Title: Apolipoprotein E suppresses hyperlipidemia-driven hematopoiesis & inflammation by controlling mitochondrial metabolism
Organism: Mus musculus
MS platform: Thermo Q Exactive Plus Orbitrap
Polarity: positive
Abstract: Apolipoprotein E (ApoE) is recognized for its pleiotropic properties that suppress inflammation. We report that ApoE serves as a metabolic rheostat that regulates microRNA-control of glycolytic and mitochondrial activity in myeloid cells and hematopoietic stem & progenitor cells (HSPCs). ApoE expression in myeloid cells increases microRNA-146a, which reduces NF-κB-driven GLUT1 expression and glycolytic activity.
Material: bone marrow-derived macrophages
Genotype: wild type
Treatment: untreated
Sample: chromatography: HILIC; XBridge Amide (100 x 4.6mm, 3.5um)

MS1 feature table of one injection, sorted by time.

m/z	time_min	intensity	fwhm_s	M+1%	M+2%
348.2012	7.82	1.5e5	10	-	-
195.1219	7.82	1.5e5	67	-	-
228.1956	7.82	1.4e5	35	-	-
76.0393	7.82	1.3e5	56	-	-
226.1069	7.82	1.3e5	15	-	-
114.0913	7.82	1.3e5	81	-	-
200.0915	7.82	1.2e5	20	-	-
296.1155	7.82	1.1e5	15	-	-
159.0915	7.82	1.1e5	12	-	-
172.1330	7.82	1.1e5	17	-	-
218.1526	7.82	9.5e4	8	-	-
146.0270	7.82	9.3e4	20	-	-
156.9587	7.82	9.2e4	27	-	-
188.1280	7.82	9.1e4	37	-	-
156.0653	7.82	8.8e4	8	-	-
127.0726	7.82	8.7e4	20	-	-
114.0549	7.82	8.2e4	39	-	-
387.1796	7.82	7.5e4	12	-	-
216.1230	7.82	7.5e4	20	-	-
133.0991	7.84	6.7e5	13	-	-
132.1584	7.84	5.9e5	8	-	-
190.1072	7.84	5.5e5	18	-	-
136.0616	7.84	5.2e5	44	-	-
160.0967	7.84	5.1e5	17	-	-
172.0966	7.84	4.6e5	18	-	-
130.0862	7.84	4.5e5	34	-	-
243.1336	7.84	3.8e5	15	-	-
170.1286	7.84	3.1e5	30	-	-
132.1190	7.84	2.5e5	10	-	-
184.0966	7.84	2.2e5	10	-	-
199.1076	7.84	2.1e5	61	-	-
148.0965	7.84	2.1e5	17	-	-
324.0911	7.84	1.9e5	7	-	-
104.0817	7.84	1.9e5	7	-	-
312.1548	7.84	1.6e5	13	-	-
84.0807	7.84	1.5e5	37	-	-
120.0655	7.84	1.4e5	39	-	-
154.0608	7.84	1.3e5	8	-	-
222.0967	7.84	1.2e5	10	-	-
408.1787	7.84	1.1e5	29	-	-
260.1601	7.84	1.1e5	12	-	-
196.0968	7.84	1.1e5	12	-	-
272.1856	7.84	1.0e5	13	-	-
241.1181	7.84	1.0e5	13	-	-
232.1176	7.84	8.9e4	13	-	-
168.1229	7.84	8.5e4	61	-	-
304.2113	7.84	7.9e4	14	-	-
202.1072	7.87	7.1e5	12	-	-
132.0947	7.87	5.9e5	10	-	-
247.0575	7.87	4.8e5	8	-	-
134.1174	7.87	3.7e5	8	-	-
132.1099	7.87	3.5e5	12	-	-
237.0866	7.87	2.7e5	10	-	-
132.0912	7.87	2.4e5	7	-	-
200.0075	7.87	1.9e5	12	-	-
196.0068	7.87	1.9e5	17	-	-
150.1123	7.87	1.6e5	27	-	-
151.0964	7.87	1.5e5	72	-	-
334.1854	7.87	1.0e5	10	-	-
102.0913	7.87	9.6e4	20	-	-
80.0494	7.87	9.4e4	24	-	-
244.1905	7.87	9.0e4	35	-	-
170.1174	7.87	8.2e4	24	-	-
185.0919	7.87	6.6e4	20	-	-
122.0963	7.87	6.1e4	29	-	-
169.0969	7.87	5.4e4	20	-	-
132.0443	7.90	5.0e5	10	-	-
198.0103	7.90	4.9e5	15	-	-
166.0512	7.90	4.1e5	27	-	-
132.8113	7.90	3.0e5	10	-	-
255.1187	7.90	2.9e5	10	-	-
209.9869	7.90	2.8e5	15	-	-
156.9838	7.90	2.2e5	13	-	-
211.9839	7.90	2.0e5	12	-	-
271.0962	7.90	1.9e5	7	-	-
200.0428	7.90	8.7e4	17	-	-
215.9831	7.90	8.6e4	22	-	-
152.9829	7.90	8.5e4	12	-	-
160.0425	7.90	6.8e4	13	-	-
206.0772	7.93	1.0e6	24	-	-
183.0613	7.93	7.2e5	52	12	-
309.1263	7.93	5.7e5	13	-	-
182.0315	7.93	5.6e5	24	-	-
391.0718	7.93	3.7e5	13	-	-
135.0027	7.93	3.1e5	8	-	-
132.0845	7.93	2.7e5	13	-	-
131.3986	7.93	2.7e5	7	-	-
150.9766	7.93	2.3e5	8	-	-
185.0211	7.93	1.9e5	25	-	-
364.1415	7.93	1.8e5	18	-	-
214.9426	7.93	1.7e5	13	-	-
208.0748	7.93	1.5e5	24	-	-
230.9163	7.93	1.3e5	19	-	-
381.1678	7.93	1.1e5	13	-	-
168.9604	7.93	1.1e5	17	-	-
203.1389	7.93	9.2e4	10	-	-
190.1435	7.93	8.8e4	30	-	-
208.1177	7.93	8.6e4	10	-	-
76.0756	7.95	8.6e5	15	-	-
175.1075	7.95	7.8e5	18	9	-
201.0731	7.95	6.8e5	8	-	-
375.0978	7.95	6.5e5	13	17	-
337.1419	7.95	4.5e5	18	-	-
310.1309	7.95	3.6e5	18	-	-
182.0782	7.95	3.5e5	8	-	-
359.1237	7.95	3.0e5	13	-	-
198.0524	7.95	2.8e5	10	-	-
142.0860	7.95	2.8e5	15	-	-
196.1178	7.95	2.4e5	8	-	-
266.1053	7.95	2.3e5	17	-	-
138.0547	7.95	1.6e5	20	-	-
305.0449	7.95	1.5e5	10	-	-
265.1159	7.95	1.5e5	10	-	-
350.1104	7.95	1.5e5	15	-	-
132.0772	7.95	1.4e5	15	-	-
374.2276	7.95	1.4e5	7	-	-
424.1988	7.95	1.3e5	8	-	-
413.0535	7.95	1.2e5	8	-	-
229.1544	7.95	1.2e5	12	-	-
216.9397	7.95	1.2e5	13	-	-
248.1696	7.95	1.1e5	49	-	-
410.1371	7.95	1.1e5	13	-	-
186.1122	7.95	1.0e5	24	-	-
280.1206	7.95	8.6e4	15	-	-
111.0552	7.95	7.6e4	24	-	-
200.1643	7.95	7.0e4	30	-	-
104.0705	7.98	7.3e5	34	-	-
224.0945	7.98	3.8e5	13	-	-
402.0973	7.98	3.7e5	13	-	-
131.1178	7.98	3.4e5	24	-	-
278.1052	7.98	3.3e5	13	-	-
288.0870	7.98	2.4e5	13	-	-
211.2730	7.98	1.8e5	15	-	-
146.1174	7.98	1.8e5	17	-	-
100.1120	7.98	1.5e5	30	-	-
134.0810	7.98	1.4e5	32	-	-
260.0525	7.98	1.3e5	13	-	-
289.0706	7.98	1.2e5	12	-	-
127.0500	7.98	1.2e5	15	-	-
299.0891	7.98	1.1e5	13	-	-
274.1647	7.98	1.0e5	17	-	-
446.1349	7.98	1.0e5	12	-	-
226.9713	7.98	9.8e4	7	-	-
430.1608	7.98	8.8e4	8	-	-
192.0394	7.98	8.8e4	13	-	-
176.0656	7.98	8.5e4	20	-	-
136.0968	7.98	7.6e4	10	-	-
96.0443	7.98	6.3e4	20	-	-
186.0428	7.98	5.7e4	15	-	-
126.0661	7.98	5.3e4	8	-	-
106.0862	8.01	7.1e5	12	-	-
114.0661	8.01	5.4e5	20	-	-
199.0388	8.01	5.4e5	52	-	-
145.1082	8.01	4.3e5	17	-	-
331.0604	8.01	3.8e5	13	-	-
155.1177	8.01	2.7e5	12	-	-
261.1443	8.01	2.3e5	8	-	-
88.0756	8.01	2.3e5	39	-	-
315.0864	8.01	2.2e5	15	-	-
194.0784	8.01	2.2e5	12	-	-
100.0756	8.01	2.0e5	30	-	-
197.9604	8.01	1.8e5	24	-	-
244.0789	8.01	1.7e5	15	-	-
226.0474	8.01	1.5e5	15	-	-
174.0760	8.01	1.4e5	22	-	-
189.1231	8.01	1.3e5	25	-	-
151.0559	8.01	1.3e5	14	-	-
131.0815	8.01	1.3e5	76	-	-
211.0120	8.01	1.2e5	15	-	-
221.0918	8.01	1.2e5	17	-	-
346.0715	8.01	1.2e5	15	-	-
303.0655	8.01	1.1e5	8	-	-
218.0334	8.01	1.1e5	49	-	-
317.0448	8.01	1.0e5	7	-	-
238.0472	8.01	9.1e4	7	-	-
318.1906	8.01	9.0e4	8	-	-
210.0733	8.01	8.9e4	7	-	-
215.9314	8.01	8.0e4	15	-	-
334.2219	8.01	6.8e4	7	-	-
154.0861	8.01	6.7e4	24	-	-
88.1120	8.01	6.0e4	27	-	-
225.0717	8.04	7.3e5	22	10	18
281.0895	8.04	6.2e5	14	15	-
146.0810	8.04	5.2e5	15	-	-
304.0607	8.04	3.1e5	13	-	-
224.0879	8.04	2.6e5	25	-	-
113.1072	8.04	2.5e5	20	-	-
210.0524	8.04	2.3e5	17	-	-
239.0692	8.04	2.1e5	8	-	-
386.1233	8.04	2.1e5	10	-	-
213.9342	8.04	2.0e5	20	-	-
202.0708	8.04	1.7e5	7	-	-
125.0709	8.04	1.6e5	32	-	-
297.9905	8.04	1.1e5	14	-	-
360.0866	8.04	9.3e4	10	-	-
172.8514	8.04	8.3e4	30	-	-
127.0865	8.04	8.1e4	30	-	-
319.0603	8.04	8.0e4	8	-	-
147.1621	8.04	7.9e4	14	-	-
216.9810	8.04	7.4e4	20	-	-
302.1024	8.04	7.0e4	8	-	-
202.9939	8.04	6.7e4	15	-	-
66.0339	8.04	5.4e4	12	-	-
199.0011	8.07	1.2e6	49	-	-
247.1663	8.07	8.7e5	51	-	-
140.0015	8.07	7.9e5	24	-	-
203.0314	8.07	7.5e5	8	-	-
168.0627	8.07	6.1e5	8	-	-
129.1385	8.07	5.0e5	19	-	-
202.1800	8.07	5.0e5	57	10	-
104.0527	8.07	3.8e5	15	-	-
184.0452	8.07	3.7e5	24	-	-
206.0272	8.07	3.0e5	29	-	-
184.0368	8.07	3.0e5	7	-	-
194.1022	8.07	2.7e5	12	-	-
150.0645	8.07	2.2e5	14	-	-
246.2061	8.07	2.2e5	24	-	-
182.1021	8.07	2.0e5	12	-	-
121.9743	8.07	2.0e5	49	-	-
238.9870	8.07	1.8e5	20	-	-
295.1314	8.07	1.5e5	14	-	-
150.0632	8.07	1.5e5	14	-	-
129.1021	8.07	1.4e5	59	-	-
339.0170	8.07	1.4e5	17	-	-
175.0010	8.07	1.4e5	20	-	-
323.0394	8.07	1.3e5	15	-	-
86.0599	8.07	1.2e5	24	-	-
138.0661	8.07	1.1e5	7	-	-
141.0657	8.07	1.1e5	32	-	-
254.0303	8.07	9.9e4	7	-	-
112.1120	8.07	9.6e4	15	-	-
176.0916	8.07	9.5e4	35	-	-
165.0756	8.07	9.1e4	12	-	-
254.9607	8.07	8.2e4	19	-	-
294.0734	8.07	8.1e4	12	-	-
150.0662	8.07	7.1e4	8	-	-
153.0631	8.07	6.8e4	15	-	-
98.9748	8.07	5.9e4	15	-	-
194.1174	8.09	1.1e6	30	-	-
101.0709	8.09	8.2e5	40	-	-
80.9478	8.09	5.9e5	47	-	-
158.1650	8.09	5.6e5	20	-	-
98.9186	8.09	4.9e5	40	-	-
200.9964	8.09	4.6e5	22	-	-
118.0802	8.09	3.7e5	15	-	-
102.0549	8.09	3.2e5	66	-	-
152.0704	8.09	2.7e5	42	-	-
180.9781	8.09	2.3e5	15	-	-
262.9815	8.09	2.2e5	27	-	-
151.0577	8.09	2.0e5	8	-	-
247.0037	8.09	1.9e5	15	-	-
61.0286	8.09	1.9e5	69	-	-
240.0651	8.09	1.9e5	24	-	-
260.0441	8.09	1.7e5	19	-	-
346.3307	8.09	1.5e5	30	-	-
124.0239	8.09	1.4e5	49	-	-
139.0178	8.09	1.3e5	51	-	-
84.0573	8.09	9.4e4	37	-	-
276.1802	8.09	9.3e4	15	-	-
130.0974	8.09	9.1e4	19	-	-
116.8908	8.09	9.0e4	34	-	-
244.7866	8.09	8.4e4	22	-	-
183.0243	8.09	7.7e4	15	-	-
289.0519	8.09	7.1e4	12	-	-
256.1753	8.09	6.6e4	30	-	-
182.0252	8.09	6.3e4	19	-	-
118.0815	8.12	8.9e5	7	-	-
146.0187	8.12	6.6e5	42	-	-
258.1698	8.12	5.9e5	22	-	-
207.1588	8.12	4.5e5	87	-	-
162.1123	8.12	3.3e5	17	-	-
150.0519	8.12	2.4e5	12	-	-
209.9959	8.12	2.4e5	12	-	-
180.9871	8.12	1.9e5	10	-	-
65.0192	8.12	1.9e5	54	-	-
262.9777	8.12	1.8e5	10	-	-
82.9448	8.12	1.8e5	44	-	-
165.0133	8.12	1.7e5	10	-	-
232.0485	8.12	1.4e5	10	-	-
116.1070	8.12	1.2e5	37	-	-
234.9170	8.12	1.1e5	17	-	-
687.2133	8.12	1.0e5	12	-	-
123.9714	8.12	9.2e4	35	-	-
360.9573	8.12	8.3e4	17	-	-
118.1339	8.15	3.6e5	14	-	-
118.1001	8.15	2.8e5	8	-	-
328.1385	8.15	2.4e5	20	-	-
194.0220	8.15	2.4e5	12	-	-
69.0448	8.15	1.8e5	67	-	-
97.0760	8.15	1.3e5	61	-	-
162.0759	8.15	1.3e5	20	-	-
170.8541	8.15	1.2e5	30	-	-
137.9482	8.15	1.1e5	35	-	-
240.0275	8.15	1.1e5	47	-	-
440.1481	8.15	8.7e4	10	-	-
180.1049	8.15	6.8e4	14	-	-
251.1851	8.15	6.4e4	24	-	-
186.8280	8.15	6.2e4	17	-	-
118.0826	8.18	1.1e6	10	-	-
117.4919	8.18	2.7e5	12	-	-
158.1538	8.18	1.6e5	56	-	-
231.1449	8.18	1.2e5	7	-	-
294.1726	8.18	1.1e5	49	-	-
165.1134	8.18	9.2e4	22	-	-
506.2771	8.18	8.6e4	36	-	-
77.0709	8.18	7.6e4	72	-	-
246.7839	8.18	7.4e4	19	-	-
322.1674	8.18	6.1e4	10	-	-
257.1469	8.21	1.2e6	7	-	-
178.0861	8.21	7.1e5	12	-	-
402.2116	8.21	3.2e5	12	27	-
181.0944	8.21	1.3e5	10	-	-
166.1070	8.21	1.3e5	7	-	-
454.2210	8.21	9.4e4	9	-	-
136.9610	8.21	8.5e4	22	-	-
127.1229	8.21	7.6e4	17	-	-
117.0740	8.21	7.0e4	32	-	-
118.0905	8.24	1.1e6	15	-	-
118.0896	8.24	9.1e5	10	-	-
119.0833	8.24	5.1e5	15	-	-
118.0376	8.24	4.4e5	14	-	-
118.6854	8.24	3.2e5	12	-	-
118.0929	8.24	3.0e5	17	-	-
118.1013	8.24	2.6e5	8	-	-
262.2011	8.24	1.0e5	24	-	-
217.1044	8.24	9.6e4	32	-	-
310.1675	8.24	8.9e4	35	-	-
251.1963	8.26	1.1e6	10	11	-
124.0869	8.26	4.1e5	44	-	-
117.4903	8.26	3.0e5	14	-	-
118.0713	8.26	2.6e5	19	-	-
222.1486	8.26	1.0e5	17	-	-
230.8099	8.26	8.1e4	22	-	-
140.0535	8.26	8.1e4	17	-	-
300.2011	8.26	7.0e4	20	-	-
145.0970	8.26	6.3e4	7	-	-
221.1856	8.29	2.7e5	7	-	-
202.1548	8.29	2.5e5	9	-	-
156.0993	8.29	8.5e4	10	-	-
144.1382	8.29	7.8e4	9	-	-
230.1498	8.29	6.3e4	10	-	-
98.0712	8.29	5.7e4	20	-	-
148.1138	8.32	1.7e5	9	-	-
134.1122	8.32	1.1e5	12	-	-
60.0640	8.32	8.1e4	10	-	-
86.0600	8.32	6.4e4	22	-	-
153.0900	8.35	4.4e5	8	-	-
117.1135	8.35	2.7e5	8	-	-
155.0870	8.35	1.4e5	10	-	-
186.9952	8.38	4.0e5	40	-	-
320.0647	8.38	1.5e5	13	-	-
120.0555	8.38	1.4e5	82	-	-
263.0610	8.38	1.3e5	13	-	-
112.0617	8.38	1.0e5	41	-	-
111.0665	8.38	9.9e4	37	-	-
219.0265	8.38	8.8e4	13	-	-
125.0821	8.38	7.0e4	10	-	-
305.1566	8.38	6.6e4	19	-	-
236.1642	8.38	5.6e4	8	-	-
177.1353	8.41	3.9e5	15	-	-
223.1075	8.41	3.1e5	15	-	-
351.1575	8.41	2.2e5	20	-	-
279.0384	8.41	1.8e5	15	-	-
301.1865	8.41	1.7e5	18	-	-
422.1946	8.41	1.4e5	18	-	-
280.0489	8.41	1.4e5	12	-	-
395.1947	8.41	1.3e5	17	-	-
84.0574	8.41	1.1e5	29	-	-
324.1581	8.41	1.1e5	17	-	-
110.0712	8.41	9.1e4	54	-	-
123.0845	8.41	8.2e4	24	-	-
134.0712	8.41	7.3e4	22	-	-
96.0637	8.41	6.8e4	10	-	-
245.1241	8.41	5.8e4	17	-	-
123.0552	8.43	5.7e5	81	-	-
148.0967	8.43	5.3e5	15	-	-
182.0722	8.43	2.8e5	8	-	-
182.0885	8.43	2.4e5	15	-	-
126.0547	8.43	1.6e5	66	-	-
199.1803	8.43	1.2e5	62	-	-
299.9773	8.43	1.1e5	12	-	-
182.1729	8.43	9.5e4	10	-	-
158.0123	8.43	8.9e4	46	-	-
243.1700	8.43	8.6e4	10	-	-
112.1120	8.43	8.5e4	15	-	-
364.1417	8.43	7.2e4	15	-	-
180.0867	8.43	7.2e4	17	-	-
200.0042	8.43	7.0e4	17	-	-
200.0919	8.43	6.9e4	13	-	-
120.9871	8.43	6.2e4	10	-	-
60.0558	8.46	6.1e5	8	-	-
138.0549	8.46	6.0e5	13	-	-
226.0444	8.46	3.7e5	15	-	-
204.2314	8.46	3.2e5	13	-	-
204.1386	8.46	3.1e5	13	-	-
119.0490	8.46	2.3e5	15	-	-
204.1578	8.46	2.0e5	15	-	-
183.0779	8.46	1.5e5	13	-	-
687.2128	8.46	1.3e5	10	-	-
263.0315	8.46	8.3e4	12	-	-
